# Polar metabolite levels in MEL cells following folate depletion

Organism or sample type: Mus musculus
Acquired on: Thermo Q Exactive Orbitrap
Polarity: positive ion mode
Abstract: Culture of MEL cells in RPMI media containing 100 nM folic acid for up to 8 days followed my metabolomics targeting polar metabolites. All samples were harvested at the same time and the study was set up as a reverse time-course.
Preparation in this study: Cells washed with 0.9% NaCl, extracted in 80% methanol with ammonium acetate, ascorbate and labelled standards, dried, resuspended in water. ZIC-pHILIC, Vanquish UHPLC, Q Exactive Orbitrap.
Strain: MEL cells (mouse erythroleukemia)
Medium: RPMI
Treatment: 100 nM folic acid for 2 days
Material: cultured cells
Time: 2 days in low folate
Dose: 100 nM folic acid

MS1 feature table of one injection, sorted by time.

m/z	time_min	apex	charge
718.646	19.80	8.8e4	-
517.702	19.80	8.7e4	-
882.573	19.80	8.7e4	-
564.723	19.80	8.4e4	-
684.661	19.80	7.2e4	-
502.722	19.80	7.0e4	-
332.162	19.81	9.8e4	-
560.726	19.83	7.5e5	1
660.682	19.83	6.3e5	1
624.724	19.83	4.7e5	-
598.681	19.83	4.0e5	1
760.637	19.83	3.9e5	1
522.770	19.83	3.7e5	-
492.691	19.83	2.5e5	-
698.637	19.83	2.5e5	-
700.636	19.83	1.6e5	-
900.546	19.83	1.3e5	-
668.668	19.83	1.3e5	-
722.681	19.83	1.2e5	-
579.702	19.83	1.1e5	-
576.636	19.83	1.1e5	-
674.591	19.83	9.3e4	-
687.645	19.83	9.1e4	-
626.722	19.83	8.9e4	-
629.680	19.83	8.5e4	-
724.680	19.83	8.3e4	-
440.721	19.83	7.4e4	-
116.070	19.83	7.2e4	-
618.690	19.83	7.2e4	-
710.657	19.83	7.1e4	-
464.766	19.83	7.0e4	-
542.741	19.83	7.4e4	-
356.777	19.85	6.4e5	1
436.725	19.85	6.4e5	-
498.726	19.85	6.0e5	1
400.767	19.85	5.8e5	-
536.682	19.85	3.8e5	-
438.723	19.85	3.1e5	-
238.875	19.85	2.8e5	-
574.637	19.85	2.7e5	-
179.876	19.85	2.2e5	-
736.593	19.85	2.1e5	-
277.834	19.85	1.8e5	-
494.689	19.85	1.7e5	-
860.594	19.85	1.7e5	-
898.549	19.85	1.6e5	-
588.689	19.85	1.6e5	-
592.608	19.85	1.6e5	-
577.700	19.85	1.5e5	-
178.865	19.85	1.5e5	-
429.239	19.85	1.4e5	-
836.548	19.85	1.4e5	-
738.593	19.85	1.3e5	-
277.094	19.85	1.2e5	-
518.696	19.85	1.2e5	-
546.699	19.85	1.2e5	-
538.712	19.85	1.1e5	-
619.689	19.85	1.1e5	-
862.591	19.85	1.1e5	-
587.690	19.85	1.0e5	-
638.668	19.85	1.0e5	-
399.773	19.85	9.1e4	-
518.735	19.85	9.1e4	-
707.623	19.85	9.1e4	-
507.711	19.85	9.0e4	-
627.676	19.85	8.9e4	-
838.545	19.85	8.8e4	-
539.747	19.85	8.1e4	-
314.768	19.85	6.8e4	-
640.698	19.87	7.7e5	1
616.653	19.87	3.1e5	-
538.680	19.87	1.9e5	-
680.653	19.87	1.9e5	-
852.523	19.87	1.4e5	-
637.668	19.87	1.3e5	-
568.712	19.87	1.2e5	-
719.645	19.87	1.1e5	-
669.667	19.87	9.5e4	-
533.677	19.87	9.2e4	-
525.690	19.87	8.7e4	-
545.667	19.87	7.6e4	-
639.666	19.87	7.1e4	-
606.668	19.87	7.0e4	-
538.744	19.88	7.5e5	-
514.700	19.90	8.9e5	-
454.697	19.90	3.4e5	1
798.593	19.90	2.7e5	-
554.653	19.90	2.4e5	-
590.611	19.90	2.4e5	-
280.827	19.90	2.3e5	-
480.740	19.90	1.9e5	-
176.812	19.90	1.7e5	-
740.654	19.90	1.7e5	-
510.663	19.90	1.2e5	-
854.521	19.90	1.0e5	-
688.644	19.90	1.0e5	-
506.712	19.90	1.0e5	-
98.926	19.90	9.7e4	-
718.608	19.90	9.5e4	-
342.827	19.90	8.9e4	-
